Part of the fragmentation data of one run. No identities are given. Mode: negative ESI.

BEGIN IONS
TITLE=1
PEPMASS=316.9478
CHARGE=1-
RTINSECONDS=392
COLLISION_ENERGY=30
112.9854 999
END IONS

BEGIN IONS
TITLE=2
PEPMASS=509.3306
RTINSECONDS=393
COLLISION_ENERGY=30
509.3308 999
174.9556 66
304.9143 36
505.1023 33
96.9596 30
389.4655 30
314.3386 29
305.9919 29
88.8933 26
190.8822 25
89.9473 24
END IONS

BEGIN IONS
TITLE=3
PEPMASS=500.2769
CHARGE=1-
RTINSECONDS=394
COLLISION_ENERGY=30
500.2771 999
284.2677 429
283.2643 190
79.9572 33
219.8453 20
361.9662 19
80.9648 18
112.9853 18
103.1045 17
307.6735 17
467.2751 16
91.9239 15
END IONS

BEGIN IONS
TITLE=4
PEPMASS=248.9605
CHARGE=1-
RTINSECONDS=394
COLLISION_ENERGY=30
112.9855 999
173.4898 145
76.5452 28
217.4730 25
93.3481 24
166.5308 24
118.5400 23
167.1277 23
139.8098 23
90.6090 22
178.5343 20
END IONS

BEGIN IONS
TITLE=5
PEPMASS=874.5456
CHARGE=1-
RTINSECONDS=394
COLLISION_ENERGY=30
279.2329 999
291.1964 163
309.2077 121
831.9379 77
408.3911 75
319.7094 66
667.8741 64
324.0330 64
365.3677 62
89.9029 58
204.0991 56
END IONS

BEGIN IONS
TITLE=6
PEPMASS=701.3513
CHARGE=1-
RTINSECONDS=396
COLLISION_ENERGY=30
100.9335 999
158.9756 517
583.4802 66
335.8045 58
545.1295 58
550.7061 56
357.9136 56
272.9005 56
409.2370 55
86.0632 49
END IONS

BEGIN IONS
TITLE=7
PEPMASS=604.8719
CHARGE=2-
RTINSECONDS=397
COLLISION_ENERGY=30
248.9606 999
112.9857 939
148.8346 731
173.4895 471
180.9730 414
148.8262 409
148.8188 345
148.8497 269
148.8418 257
148.8572 201
316.9487 187
148.8648 178
148.8113 175
310.0003 164
148.8791 158
518.5077 154
374.9887 153
148.8864 153
END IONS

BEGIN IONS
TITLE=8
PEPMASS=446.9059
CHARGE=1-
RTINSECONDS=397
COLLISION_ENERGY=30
174.9560 999
242.9439 99
146.9610 55
288.9041 23
293.7217 21
215.1839 17
219.2530 16
END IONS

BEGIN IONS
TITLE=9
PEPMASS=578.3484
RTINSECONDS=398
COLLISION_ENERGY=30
277.1224 999
292.1140 410
334.8402 367
246.0818 363
230.0192 354
88.8633 354
169.8010 327
257.0819 312
END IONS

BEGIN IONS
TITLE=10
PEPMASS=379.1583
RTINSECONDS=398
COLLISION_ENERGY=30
174.9560 999
146.9612 253
116.9282 112
379.1589 38
313.3896 31
341.2454 30
267.0686 28
344.0336 28
331.3201 28
219.8257 27
99.0327 26
133.1347 24
END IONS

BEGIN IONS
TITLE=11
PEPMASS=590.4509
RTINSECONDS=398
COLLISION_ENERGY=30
590.4523 999
112.9854 444
572.4397 226
449.7286 128
374.2615 124
229.7702 121
438.9265 110
END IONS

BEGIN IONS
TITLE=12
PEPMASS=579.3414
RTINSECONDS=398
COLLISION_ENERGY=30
102.9567 999
238.9320 575
112.9854 394
148.8306 291
170.9438 263
277.1227 254
148.8378 160
148.8191 143
148.8489 127
148.8248 123
306.9199 106
148.8133 93
148.8548 89
319.8572 83
278.0481 81
148.8433 80
407.0643 73
440.1590 67
END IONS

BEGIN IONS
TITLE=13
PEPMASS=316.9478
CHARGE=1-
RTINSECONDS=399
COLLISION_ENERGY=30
112.9855 999
136.9095 10
END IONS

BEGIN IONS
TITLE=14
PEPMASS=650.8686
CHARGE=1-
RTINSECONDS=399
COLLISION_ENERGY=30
174.9561 999
242.9436 987
310.9310 241
407.3354 96
447.3253 86
432.0960 75
121.0750 74
END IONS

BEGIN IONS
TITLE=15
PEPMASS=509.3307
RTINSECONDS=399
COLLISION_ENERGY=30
509.3309 999
174.9558 84
304.9126 80
497.6029 54
259.0500 50
225.0720 44
288.6917 41
END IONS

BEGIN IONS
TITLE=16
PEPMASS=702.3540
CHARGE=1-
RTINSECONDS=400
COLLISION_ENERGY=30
148.8324 999
100.9334 791
158.9761 463
148.8478 438
148.8404 427
148.8244 397
148.8553 332
148.8169 310
101.9337 286
148.8100 221
477.9289 188
317.0243 185
505.5628 183
525.4345 183
571.2903 175
143.0884 174
408.7896 167
479.7915 166
END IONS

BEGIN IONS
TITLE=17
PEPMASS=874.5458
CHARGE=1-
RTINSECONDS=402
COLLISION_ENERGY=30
279.2331 999
291.1969 295
281.2484 151
209.1183 142
309.2047 128
112.9854 114
118.0872 109
END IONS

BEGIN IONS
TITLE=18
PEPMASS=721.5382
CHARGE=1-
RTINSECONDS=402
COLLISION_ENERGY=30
721.5379 999
127.0508 218
145.0614 207
619.8541 123
703.5238 111
441.2976 104
410.3241 99
128.0353 94
174.0014 92
279.2327 92
423.2865 89
208.8875 86
649.1474 85
422.0437 82
135.9712 76
END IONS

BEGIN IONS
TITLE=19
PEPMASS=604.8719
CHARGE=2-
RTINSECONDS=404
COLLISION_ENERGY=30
248.9606 999
112.9855 975
148.8334 935
173.4857 506
180.9727 504
148.8253 438
148.8413 425
148.8177 410
148.8485 382
148.8566 282
316.9480 262
148.8109 211
148.8639 207
572.7166 204
518.6380 201
101.8793 165
81.2001 163
110.8699 156
END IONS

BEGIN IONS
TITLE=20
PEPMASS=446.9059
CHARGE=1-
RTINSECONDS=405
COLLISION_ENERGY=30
174.9560 999
242.9439 69
146.9609 39
220.1415 24
305.7529 23
120.1316 22
188.9424 21
83.9734 20
248.9239 19
98.1113 19
212.2360 19
END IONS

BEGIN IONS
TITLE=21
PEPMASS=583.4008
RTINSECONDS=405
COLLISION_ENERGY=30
583.4008 999
174.9560 879
242.9435 489
286.0846 288
110.1279 46
82.9737 45
169.0694 44
END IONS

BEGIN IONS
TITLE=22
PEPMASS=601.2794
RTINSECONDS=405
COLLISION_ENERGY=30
465.3046 999
533.2932 41
465.2661 31
409.7186 17
242.9606 15
348.4309 15
192.9271 14
541.0711 14
82.8868 14
480.7568 13
END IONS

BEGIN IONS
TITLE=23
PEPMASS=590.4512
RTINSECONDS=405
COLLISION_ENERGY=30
590.4508 999
148.8312 738
112.9853 366
148.8435 283
148.8493 277
148.8195 244
148.8380 240
148.8252 237
148.8554 192
572.4404 184
288.1502 157
528.0648 140
102.8601 131
238.2041 130
185.9610 130
END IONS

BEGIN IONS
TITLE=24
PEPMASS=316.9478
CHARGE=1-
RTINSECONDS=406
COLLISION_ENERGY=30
112.9854 999
END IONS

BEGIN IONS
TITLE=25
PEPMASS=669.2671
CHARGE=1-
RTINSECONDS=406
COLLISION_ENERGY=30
465.3046 999
126.9050 78
533.2936 48
465.2483 25
465.3430 23
562.2730 21
416.8080 19
323.7865 18
473.8763 17
653.2368 17
184.0978 16
417.0773 16
80.0203 16
95.9872 15
86.0486 15
242.8197 15
80.0145 15
END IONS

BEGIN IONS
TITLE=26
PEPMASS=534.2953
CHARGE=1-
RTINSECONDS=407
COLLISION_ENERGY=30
466.3079 999
465.3042 45
466.2695 38
96.9597 33
408.4560 27
110.0664 22
385.0079 19
79.8737 18
END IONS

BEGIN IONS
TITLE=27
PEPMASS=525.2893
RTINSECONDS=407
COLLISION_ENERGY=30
525.2900 999
309.2799 523
465.3033 217
82.0046 49
464.7974 46
125.0972 44
302.9294 40
236.7702 39
92.9083 36
END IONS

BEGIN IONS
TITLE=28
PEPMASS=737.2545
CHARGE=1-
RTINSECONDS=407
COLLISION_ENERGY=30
465.3044 999
533.2915 210
465.2670 37
569.9012 36
322.0925 34
109.8550 33
186.0361 32
94.1050 31
END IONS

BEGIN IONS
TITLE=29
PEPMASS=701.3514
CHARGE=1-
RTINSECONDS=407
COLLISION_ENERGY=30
100.9336 999
158.9755 598
148.8299 512
148.8224 320
148.8385 291
148.8449 188
148.8538 172
148.8067 169
148.8147 169
419.9524 135
421.2716 133
581.2432 122
127.0509 116
523.9620 115
182.8646 109
87.9428 105
END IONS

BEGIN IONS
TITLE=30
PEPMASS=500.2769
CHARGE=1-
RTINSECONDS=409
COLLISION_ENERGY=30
500.2768 999
284.2677 482
311.2958 151
283.2646 140
405.7478 95
450.1710 70
179.0206 69
479.5540 68
98.0673 68
410.0396 67
172.2247 67
323.1223 63
END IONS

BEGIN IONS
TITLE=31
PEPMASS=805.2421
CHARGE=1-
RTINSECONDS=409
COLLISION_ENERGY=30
465.3046 999
533.2922 342
112.9852 112
392.3448 77
145.8644 60
140.9652 56
END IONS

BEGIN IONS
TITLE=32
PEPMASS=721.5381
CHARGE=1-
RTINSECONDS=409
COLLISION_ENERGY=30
721.5363 999
145.0616 142
407.0386 136
465.3035 136
557.5938 127
610.5128 127
127.0512 125
321.2004 124
279.2317 124
308.3847 119
124.1628 116
681.3115 116
256.7092 109
92.0452 104
135.8617 103
END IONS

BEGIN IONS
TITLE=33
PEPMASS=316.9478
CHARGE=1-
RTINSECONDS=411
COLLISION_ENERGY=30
112.9855 999
END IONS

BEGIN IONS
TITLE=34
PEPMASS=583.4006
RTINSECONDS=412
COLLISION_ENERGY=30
583.4006 999
286.0847 384
174.9560 353
242.9435 260
419.3526 35
574.5536 31
75.0777 26
332.3646 25
321.2440 23
END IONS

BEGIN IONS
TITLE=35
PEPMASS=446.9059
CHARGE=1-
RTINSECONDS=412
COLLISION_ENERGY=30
174.9560 999
242.9440 81
146.9610 66
393.1069 23
393.3916 21
95.8903 20
222.2263 19
END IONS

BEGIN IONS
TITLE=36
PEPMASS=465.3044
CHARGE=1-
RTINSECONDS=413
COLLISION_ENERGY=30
465.3044 999
96.9600 165
END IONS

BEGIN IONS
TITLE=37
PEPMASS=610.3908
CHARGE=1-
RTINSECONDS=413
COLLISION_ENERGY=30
355.1583 999
116.9283 117
311.1685 85
100.9331 33
293.1576 20
409.0198 10
END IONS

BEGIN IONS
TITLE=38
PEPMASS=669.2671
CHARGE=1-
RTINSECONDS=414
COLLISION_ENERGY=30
465.3047 999
533.2933 52
96.9597 34
543.9305 33
97.9167 29
105.0188 27
END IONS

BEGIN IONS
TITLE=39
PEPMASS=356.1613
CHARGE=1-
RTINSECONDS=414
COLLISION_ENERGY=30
116.9284 999
356.1609 933
117.9285 596
99.9257 445
312.1707 361
148.8339 265
84.9386 248
100.9332 236
101.9334 168
148.8501 153
85.9385 152
148.8253 140
148.8420 138
294.1597 127
148.8174 127
148.8577 92
100.9258 89
338.1519 78
END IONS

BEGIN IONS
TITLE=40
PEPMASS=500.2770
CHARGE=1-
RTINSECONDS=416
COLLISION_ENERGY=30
500.2772 999
284.2680 352
283.2643 185
311.2957 163
349.7982 49
453.8807 48
134.8682 45
192.9070 44
163.8086 43
END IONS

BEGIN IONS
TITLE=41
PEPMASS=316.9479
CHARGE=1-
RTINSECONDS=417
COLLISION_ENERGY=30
112.9855 999
END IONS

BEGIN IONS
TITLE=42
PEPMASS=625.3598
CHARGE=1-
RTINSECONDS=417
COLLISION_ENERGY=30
151.0399 999
283.2643 153
135.0473 129
406.6875 128
597.6870 117
END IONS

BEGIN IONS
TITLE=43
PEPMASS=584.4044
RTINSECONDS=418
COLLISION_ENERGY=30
584.4039 999
286.0850 266
287.0881 207
158.9267 63
201.1818 58
242.9433 58
293.0330 57
580.6486 55
138.8321 55
110.0487 54
76.0194 51
162.9442 50
265.0549 48
212.1645 47
END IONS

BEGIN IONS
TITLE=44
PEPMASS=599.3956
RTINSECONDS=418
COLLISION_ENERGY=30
313.1084 999
148.8300 387
599.3975 362
271.0977 350
581.3842 279
148.8385 248
148.8458 238
148.8224 228
148.8155 197
174.9558 186
148.8529 146
284.0683 130
579.8334 120
148.8076 112
325.3265 110
244.8600 105
191.7765 101
475.7556 98
END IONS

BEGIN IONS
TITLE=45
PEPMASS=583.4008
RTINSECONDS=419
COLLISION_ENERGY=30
583.4009 999
174.9561 493
286.0847 362
242.9436 213
198.1359 37
437.0433 35
468.7430 31
406.3656 28
187.1772 28
91.9854 27
END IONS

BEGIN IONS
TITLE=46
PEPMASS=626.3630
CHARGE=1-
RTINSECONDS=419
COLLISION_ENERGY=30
151.0399 999
152.0429 532
336.7310 442
511.0340 432
463.5068 424
343.8614 395
473.9618 386
END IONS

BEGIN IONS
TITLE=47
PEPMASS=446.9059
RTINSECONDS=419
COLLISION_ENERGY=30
174.9561 999
242.9437 78
146.9608 43
209.9983 22
162.1290 20
379.9060 20
127.9329 19
91.9809 19
210.8306 17
101.8948 17
238.2402 17
END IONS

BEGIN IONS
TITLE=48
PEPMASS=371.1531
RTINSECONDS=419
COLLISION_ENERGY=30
339.1634 999
100.9336 208
166.9249 63
106.0017 60
294.9803 60
END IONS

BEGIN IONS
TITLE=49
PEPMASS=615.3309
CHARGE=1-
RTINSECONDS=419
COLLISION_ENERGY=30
539.7232 999
176.1299 992
206.8327 978
219.1839 972
124.0168 937
176.1574 923
END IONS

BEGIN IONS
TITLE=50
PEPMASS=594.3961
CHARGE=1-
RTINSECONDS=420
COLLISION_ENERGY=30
338.1555 999
148.8299 413
594.3962 370
148.8373 256
148.8427 238
148.8187 213
148.8484 181
148.8243 174
148.8542 166
535.2001 131
122.0031 108
428.4286 107
131.0561 106
285.8900 103
117.8808 103
116.9038 97
358.2782 96
END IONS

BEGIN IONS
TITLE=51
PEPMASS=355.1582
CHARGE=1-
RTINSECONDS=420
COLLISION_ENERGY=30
116.9284 999
355.1583 505
311.1687 267
100.9335 244
84.9385 232
293.1574 109
99.9258 105
337.1473 39
283.1737 24
309.1514 21
171.9463 18
190.8197 17
183.2102 16
END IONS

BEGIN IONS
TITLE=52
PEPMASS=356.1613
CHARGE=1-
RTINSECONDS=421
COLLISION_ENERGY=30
116.9285 999
356.1600 688
99.9256 607
117.9285 471
100.9333 385
312.1702 265
101.9334 189
294.1600 188
84.9384 174
85.9382 139
181.9198 114
86.8920 90
END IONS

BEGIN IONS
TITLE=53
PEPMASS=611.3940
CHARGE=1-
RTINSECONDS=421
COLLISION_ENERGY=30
356.1606 999
355.1575 567
148.8331 543
148.8181 260
148.8483 228
148.8253 224
148.8409 212
148.8105 205
116.9281 199
148.8554 129
327.9608 120
327.9379 112
113.0940 100
375.8763 99
314.7820 98
359.6765 97
77.0585 85
END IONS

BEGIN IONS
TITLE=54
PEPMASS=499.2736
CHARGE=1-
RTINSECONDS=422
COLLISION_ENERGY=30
499.2737 999
283.2644 645
158.9782 107
79.9571 45
226.9652 39
367.3104 34
240.1507 34
214.9279 34
489.2258 33
90.9594 32
451.1715 32
207.9645 32
248.7911 30
239.0180 29
111.0537 29
END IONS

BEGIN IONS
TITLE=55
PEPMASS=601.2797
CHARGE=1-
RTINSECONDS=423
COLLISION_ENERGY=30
465.3045 999
533.2929 51
552.1888 32
192.9284 30
241.9834 30
237.1940 29
181.0813 26
212.9247 25
END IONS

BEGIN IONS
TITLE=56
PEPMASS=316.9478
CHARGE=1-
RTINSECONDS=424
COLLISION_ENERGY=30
112.9855 999
END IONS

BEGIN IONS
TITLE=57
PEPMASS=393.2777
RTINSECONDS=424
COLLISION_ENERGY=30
173.4834 999
173.4925 624
207.8739 389
123.5205 380
258.5265 370
151.2226 342
125.4855 340
108.7478 328
171.7536 321
88.7706 317
117.5954 315
83.9167 311
226.2970 304
83.4451 286
END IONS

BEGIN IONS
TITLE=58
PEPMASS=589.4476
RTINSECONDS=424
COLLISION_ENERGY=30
112.9855 999
589.4468 425
180.9730 349
248.9605 334
571.4388 90
293.2125 76
277.2166 38
344.1107 37
115.8804 34
142.9804 33
309.2062 33
86.0481 32
147.9838 31
180.9101 29
84.8810 28
END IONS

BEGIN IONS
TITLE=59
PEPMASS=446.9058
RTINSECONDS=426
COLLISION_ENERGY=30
174.9560 999
242.9438 86
146.9610 41
167.1697 23
205.7961 22
130.9793 21
END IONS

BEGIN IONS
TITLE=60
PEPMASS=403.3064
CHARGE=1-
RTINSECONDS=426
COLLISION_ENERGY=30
140.0595 999
190.7723 963
235.9592 954
183.1256 940
158.8238 882
129.8974 836
END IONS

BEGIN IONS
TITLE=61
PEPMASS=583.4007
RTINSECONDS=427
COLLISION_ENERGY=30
583.4012 999
174.9559 970
242.9435 497
286.0856 287
513.8240 96
309.7300 87
259.1197 83
331.3576 74
284.7899 71
END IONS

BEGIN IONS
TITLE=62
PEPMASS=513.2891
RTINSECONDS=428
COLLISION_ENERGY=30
513.2894 999
297.2800 583
104.9539 94
112.9851 36
240.9281 27
102.9563 25
265.9188 22
474.2721 21
102.9786 21
408.3508 20
114.9126 20
390.3890 20
104.9569 19
119.1141 18
END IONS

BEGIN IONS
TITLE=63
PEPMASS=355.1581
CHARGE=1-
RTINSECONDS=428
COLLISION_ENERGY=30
116.9284 999
355.1577 482
311.1680 341
100.9333 233
84.9383 211
293.1570 102
END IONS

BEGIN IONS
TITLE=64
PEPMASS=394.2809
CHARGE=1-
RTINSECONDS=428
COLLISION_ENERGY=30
130.0872 999
145.9414 427
167.8213 173
366.2168 162
230.1219 160
END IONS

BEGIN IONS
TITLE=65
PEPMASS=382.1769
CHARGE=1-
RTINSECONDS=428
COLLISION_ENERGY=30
116.9284 999
382.1761 951
117.9286 594
99.9258 528
100.9335 338
338.1867 311
84.9383 246
101.9335 212
320.1755 163
85.9386 148
100.9256 133
364.1638 75
107.0942 73
91.1125 66
160.0482 60
175.0072 59
151.0284 56
END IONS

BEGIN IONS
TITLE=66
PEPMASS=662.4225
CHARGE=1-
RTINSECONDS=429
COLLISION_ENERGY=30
381.1740 999
116.9283 128
148.8287 85
148.8371 84
337.1834 76
148.8445 62
148.8214 51
148.8518 47
363.1627 42
148.8141 30
241.0698 24
436.9852 24
319.1736 22
100.9333 22
275.7100 21
535.9809 20
133.0598 19
188.0282 18
END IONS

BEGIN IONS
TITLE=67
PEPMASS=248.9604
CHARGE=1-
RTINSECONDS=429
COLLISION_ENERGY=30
112.9855 999
202.1116 20
198.1251 17
176.1937 17
169.0210 16
117.1595 16
189.0845 16
91.1232 15
END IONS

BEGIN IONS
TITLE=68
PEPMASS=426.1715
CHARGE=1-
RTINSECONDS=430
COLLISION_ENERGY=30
100.9335 999
99.9257 774
381.1740 619
116.9285 378
144.9236 186
337.1848 131
84.9387 84
319.1736 65
END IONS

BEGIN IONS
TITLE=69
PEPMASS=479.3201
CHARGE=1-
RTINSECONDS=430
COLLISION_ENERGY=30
479.3203 999
96.9600 131
END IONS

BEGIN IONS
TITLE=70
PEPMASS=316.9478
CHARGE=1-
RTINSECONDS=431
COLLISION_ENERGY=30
112.9854 999
173.4833 16
END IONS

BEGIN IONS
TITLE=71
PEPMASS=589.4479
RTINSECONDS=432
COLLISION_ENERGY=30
112.9854 999
248.9607 343
589.4470 332
180.9731 291
295.2284 70
311.2227 65
192.0041 36
487.0713 36
79.9553 35
472.2478 34
146.8225 33
END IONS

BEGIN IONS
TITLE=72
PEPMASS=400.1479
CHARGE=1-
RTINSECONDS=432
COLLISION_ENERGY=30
364.1710 999
99.9254 659
400.1476 535
118.8995 357
103.9123 347
100.9335 338
119.9072 313
355.1582 260
116.9284 224
END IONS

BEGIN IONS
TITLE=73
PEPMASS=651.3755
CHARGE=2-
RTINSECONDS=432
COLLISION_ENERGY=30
173.4917 999
242.9435 801
173.4826 474
174.9560 450
151.0399 368
310.9314 286
1262.0508 232
100.5176 211
194.8808 206
465.8351 205
76.3481 204
572.5630 203
179.4267 200
107.3106 197
285.3146 196
184.9563 187
113.1802 186
87.0997 180
END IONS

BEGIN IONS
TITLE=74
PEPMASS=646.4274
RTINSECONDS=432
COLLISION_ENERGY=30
364.1713 999
148.8319 389
646.4275 329
148.8240 193
148.8474 183
148.8167 171
148.8398 161
99.9255 154
148.8555 144
281.2490 138
148.8093 118
387.3250 96
411.4020 84
210.8762 81
610.0740 80
212.8376 80
353.3789 79
268.0870 77
END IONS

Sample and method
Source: Helicoverpa armigera
Mass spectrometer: Thermo Fusion Tribrid Orbitrap
Preparation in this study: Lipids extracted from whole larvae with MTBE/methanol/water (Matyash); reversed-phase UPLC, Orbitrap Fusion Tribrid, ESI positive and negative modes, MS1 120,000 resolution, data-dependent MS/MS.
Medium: artificial diet
Treatment: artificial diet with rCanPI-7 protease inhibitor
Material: whole larvae
Time: late response (48 h)
Method: negative mode
Dataset: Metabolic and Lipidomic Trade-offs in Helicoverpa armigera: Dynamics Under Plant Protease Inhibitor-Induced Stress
